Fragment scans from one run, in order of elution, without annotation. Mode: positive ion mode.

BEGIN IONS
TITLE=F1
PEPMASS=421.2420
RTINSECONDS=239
97.0272 20
151.1285 37
165.1373 20
171.1010 24
193.1159 65
207.0680 23
208.0750 21
222.0934 25
226.1463 20
228.1416 29
247.1254 37
261.0767 30
268.0612 21
363.2213 21
376.2217 97
394.2422 39
395.1942 25
421.2428 100
END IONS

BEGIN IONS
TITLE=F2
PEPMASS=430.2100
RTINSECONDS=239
87.0462 88
112.1123 91
151.0800 74
154.0964 52
156.0997 48
172.1410 61
184.0288 59
190.1183 50
208.1322 100
238.0927 64
250.1303 63
259.1265 54
262.0729 49
273.0732 53
282.0726 54
291.0638 75
394.2275 74
412.2199 77
END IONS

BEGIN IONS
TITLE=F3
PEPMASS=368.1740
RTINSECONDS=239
105.0375 5
107.0475 7
107.0541 9
127.0786 12
137.0767 5
144.0618 7
169.1478 5
192.1145 6
196.1691 4
225.1993 5
226.1422 6
233.0428 5
235.0995 6
244.1564 100
245.1592 7
274.0582 8
350.1906 5
351.1490 9
END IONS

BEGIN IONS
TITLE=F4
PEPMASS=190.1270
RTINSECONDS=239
70.0204 7
77.0356 9
79.0617 7
83.0871 8
91.0575 100
92.0625 13
115.0540 17
116.0479 9
120.1002 11
130.9227 6
131.0509 7
131.0903 7
134.0947 7
145.1118 7
147.1701 7
158.0922 10
160.1159 7
172.0386 8
END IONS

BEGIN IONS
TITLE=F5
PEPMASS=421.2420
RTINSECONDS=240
113.0404 8
113.1069 8
114.0889 8
127.0405 10
207.0703 13
248.1361 10
283.0844 10
303.1267 10
323.1174 9
340.1663 13
343.1772 10
363.1840 8
363.2073 16
376.2198 100
386.1382 12
394.2221 8
395.2146 26
403.1384 7
END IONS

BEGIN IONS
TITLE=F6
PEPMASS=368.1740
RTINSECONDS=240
101.0661 7
105.0312 8
107.0498 15
112.1135 8
114.0902 7
157.0879 10
196.1690 7
207.0710 11
217.0413 7
226.1401 10
226.1525 13
244.1535 100
245.1583 21
252.1335 7
268.0652 10
286.1017 6
286.1160 7
327.1326 9
END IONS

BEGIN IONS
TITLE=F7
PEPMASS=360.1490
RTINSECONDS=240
81.0776 6
91.0543 100
91.0602 32
114.0934 5
120.0794 6
142.0927 5
146.0589 6
166.0759 5
181.0981 12
181.1059 6
241.1621 6
242.0846 5
251.1185 5
303.1437 49
324.1653 13
342.1676 46
343.1752 11
360.1476 6
END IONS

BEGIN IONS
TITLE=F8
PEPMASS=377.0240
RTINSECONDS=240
77.0421 8
105.0343 100
106.0361 6
110.9738 9
114.0613 4
126.9730 14
128.9876 7
154.9664 21
160.9909 35
161.0038 7
167.0479 4
172.9739 53
191.0849 4
277.0005 6
283.0349 11
295.0124 11
319.1700 5
360.2535 5
END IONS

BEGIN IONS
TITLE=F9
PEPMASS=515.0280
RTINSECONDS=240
110.9782 11
114.0909 6
140.0764 8
154.9620 11
160.9935 100
205.0192 17
233.0162 52
249.0191 11
255.1324 7
276.9984 9
283.0283 27
283.0432 14
284.0344 11
327.1685 9
432.1696 11
456.2178 8
472.2841 11
497.3630 7
END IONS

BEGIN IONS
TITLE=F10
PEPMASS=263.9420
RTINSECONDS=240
55.0605 15
83.0654 18
86.9808 13
110.1002 18
121.0768 16
133.9316 14
138.0891 21
149.1073 18
165.0624 13
165.1034 33
180.1258 15
182.1192 41
204.1399 19
205.1552 15
218.1225 13
223.1493 20
247.1843 100
248.0720 13
END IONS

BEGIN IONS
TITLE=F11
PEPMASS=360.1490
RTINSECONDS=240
91.0551 100
106.0650 4
138.0918 3
166.0814 5
181.0997 13
182.1004 3
202.0892 4
210.1273 6
210.1337 3
211.1348 6
247.1175 3
250.1032 4
251.1113 3
278.1408 8
303.1416 24
324.1730 7
342.1687 34
343.1693 6
END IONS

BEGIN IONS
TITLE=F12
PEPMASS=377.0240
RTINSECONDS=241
77.0410 18
78.0442 6
100.1142 6
103.0437 6
105.0344 100
126.9683 4
126.9747 7
128.9838 10
154.9605 7
154.9705 22
160.9924 46
172.9765 58
233.0154 15
283.0244 6
283.0331 6
295.0146 9
295.1487 5
296.1185 4
END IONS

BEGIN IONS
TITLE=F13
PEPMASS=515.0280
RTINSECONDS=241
98.0496 12
105.0357 22
110.9773 28
133.0965 16
160.9910 91
172.9751 12
205.0201 14
233.0123 34
234.0148 11
249.0102 26
258.0834 23
277.1246 21
283.0299 100
284.0280 14
359.1946 13
404.2863 11
434.2051 14
479.2531 17
END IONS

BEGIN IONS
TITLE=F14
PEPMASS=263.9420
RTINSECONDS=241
91.0559 31
114.1032 14
119.0894 14
121.0880 15
138.0912 17
138.0979 71
140.1080 12
147.0961 12
165.1033 12
177.0894 12
182.1120 17
182.1225 26
182.1380 17
183.1096 24
200.0771 14
204.1887 20
247.1807 100
247.1911 39
END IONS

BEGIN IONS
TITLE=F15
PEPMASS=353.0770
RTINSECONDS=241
111.0493 44
114.0934 90
131.0988 57
159.0661 68
219.0473 40
223.1508 38
233.0672 74
235.0698 100
237.0669 50
254.0866 44
293.0847 73
293.1009 54
293.1286 47
307.2013 50
323.0926 95
335.1157 43
335.1581 54
336.2387 47
END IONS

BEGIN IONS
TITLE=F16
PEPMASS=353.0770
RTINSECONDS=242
96.0829 19
98.0435 21
100.1160 19
104.0211 25
139.0873 41
141.0739 21
183.1236 28
219.0510 29
254.0720 15
254.0841 28
254.1111 16
265.1447 64
266.1519 18
271.0486 16
272.1585 21
293.0969 20
321.0845 15
323.0969 100
END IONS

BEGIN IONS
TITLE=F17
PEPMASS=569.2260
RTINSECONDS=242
114.0879 10
136.0747 11
263.0762 12
281.0704 21
281.0828 15
347.2466 13
418.1766 11
468.1628 12
468.1797 12
485.1988 13
486.1876 100
486.2051 22
498.1971 19
515.2112 19
516.1990 51
522.3419 10
534.2150 38
534.2321 10
END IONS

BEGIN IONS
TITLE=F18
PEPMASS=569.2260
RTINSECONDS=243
236.1331 10
253.0828 13
262.0818 14
281.0779 36
301.1164 11
317.1208 10
408.1857 20
470.2347 15
480.1857 9
485.2022 40
486.1857 100
486.2091 29
498.1763 10
515.2031 9
516.2018 51
534.2043 56
552.2198 9
552.4115 11
END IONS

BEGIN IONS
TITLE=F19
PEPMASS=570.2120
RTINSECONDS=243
162.0908 5
253.0814 5
263.0719 6
281.0765 17
281.0931 5
282.0792 5
282.1053 7
351.1552 5
408.1778 5
440.3099 5
486.1895 100
487.1886 31
516.1917 10
516.2098 22
517.2081 8
534.2126 24
535.2116 12
552.2128 5
END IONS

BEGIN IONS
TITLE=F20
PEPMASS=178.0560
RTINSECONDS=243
91.0528 11
92.0560 12
96.9417 20
96.9604 7
106.0699 23
107.0734 13
116.0559 13
117.0549 18
117.0625 18
118.0629 74
118.0692 100
119.0652 7
135.0762 10
146.0547 26
146.0649 75
147.0459 8
147.0645 12
152.0627 8
END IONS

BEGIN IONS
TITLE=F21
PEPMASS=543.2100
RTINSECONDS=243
95.0472 7
100.1157 6
112.1156 7
126.1331 7
137.0887 6
233.0723 10
263.1512 15
287.1111 8
312.1398 6
315.1744 7
336.2283 10
339.2117 7
343.0099 8
359.1235 10
486.3113 9
497.2307 100
526.1819 6
530.7529 10
END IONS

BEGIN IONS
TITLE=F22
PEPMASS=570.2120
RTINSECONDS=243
248.1262 5
253.0869 15
263.0736 10
281.0779 24
408.1744 6
476.2223 5
486.1871 100
486.2201 6
487.1949 38
488.1914 5
498.1930 8
516.2004 55
517.2115 10
534.2108 46
535.2172 11
552.2223 5
552.2422 6
552.3951 5
END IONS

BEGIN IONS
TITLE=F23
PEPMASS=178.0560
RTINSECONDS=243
80.0548 13
91.0542 16
96.0500 13
99.0108 13
103.0538 15
107.0759 14
109.0579 11
117.0544 10
117.0608 19
118.0652 100
119.0665 17
135.0722 26
146.0599 57
146.0683 17
147.0649 10
148.0392 12
151.0529 12
152.0647 16
END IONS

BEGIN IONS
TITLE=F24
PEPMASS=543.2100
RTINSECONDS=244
114.0883 6
131.1227 8
162.0966 6
225.0539 6
245.1913 19
277.0998 6
332.9449 7
412.1971 8
428.1495 8
445.1198 8
484.1915 6
497.2321 100
497.2630 6
498.2343 15
525.2002 8
525.3755 9
526.2445 10
526.3445 6
END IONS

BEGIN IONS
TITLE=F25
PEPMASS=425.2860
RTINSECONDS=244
98.0960 5
110.0977 6
112.1152 10
172.1328 5
174.0608 4
181.0978 6
184.1353 5
244.1569 6
266.1081 5
293.1915 5
310.1951 5
324.2125 5
325.0510 4
342.7397 6
353.2460 100
354.2468 7
389.2161 7
396.2862 9
END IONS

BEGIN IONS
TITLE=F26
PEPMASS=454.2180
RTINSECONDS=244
84.0859 18
100.1115 16
112.1165 100
144.1105 27
172.1372 49
187.0632 25
280.0986 19
288.1514 31
306.1577 21
316.1734 42
316.1870 18
320.6536 38
345.1401 19
374.6543 25
410.1357 15
437.2012 16
437.2435 18
454.2244 47
END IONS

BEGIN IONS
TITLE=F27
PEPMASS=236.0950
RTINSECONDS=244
96.0853 10
117.0552 10
120.0803 9
132.0821 21
132.9605 9
133.0937 14
134.0936 13
136.0751 9
137.0394 10
146.1003 21
149.9872 14
150.9592 9
152.0592 10
155.0805 10
190.1594 100
190.1664 29
219.1683 10
225.0958 12
END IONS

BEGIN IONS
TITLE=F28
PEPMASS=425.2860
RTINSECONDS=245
112.0866 7
114.0890 7
121.1062 6
122.0974 7
202.1059 6
212.0839 6
227.1936 15
241.1043 6
265.0964 6
267.0979 8
312.1741 6
353.2417 100
354.2512 17
366.2755 7
390.1588 10
407.1797 8
407.2649 6
408.2912 5
END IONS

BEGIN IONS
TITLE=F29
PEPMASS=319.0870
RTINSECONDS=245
69.0532 38
112.1130 29
179.0468 31
187.0512 29
187.0775 26
188.1625 21
189.1557 66
201.0800 42
203.0723 50
203.0818 52
214.1443 33
221.0460 100
221.1879 23
231.1053 21
238.1575 25
274.1830 25
281.1460 25
302.2369 59
END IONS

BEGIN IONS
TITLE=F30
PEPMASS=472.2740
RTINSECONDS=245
100.0776 13
100.0855 13
112.1159 13
114.0908 43
114.0998 28
159.0041 20
210.1414 19
210.1542 17
214.1442 18
215.1551 15
228.1600 100
242.1413 15
245.1877 26
246.2011 20
337.2141 14
337.2322 12
341.2469 21
355.2209 18
END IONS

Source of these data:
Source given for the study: cover crops
Study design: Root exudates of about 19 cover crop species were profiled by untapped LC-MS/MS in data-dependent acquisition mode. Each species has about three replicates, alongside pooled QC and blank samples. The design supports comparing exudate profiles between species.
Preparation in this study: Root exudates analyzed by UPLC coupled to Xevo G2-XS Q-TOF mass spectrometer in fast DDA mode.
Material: root exudate
Dataset: CoverCrop RootExudates LCMS/MS DDA
Repository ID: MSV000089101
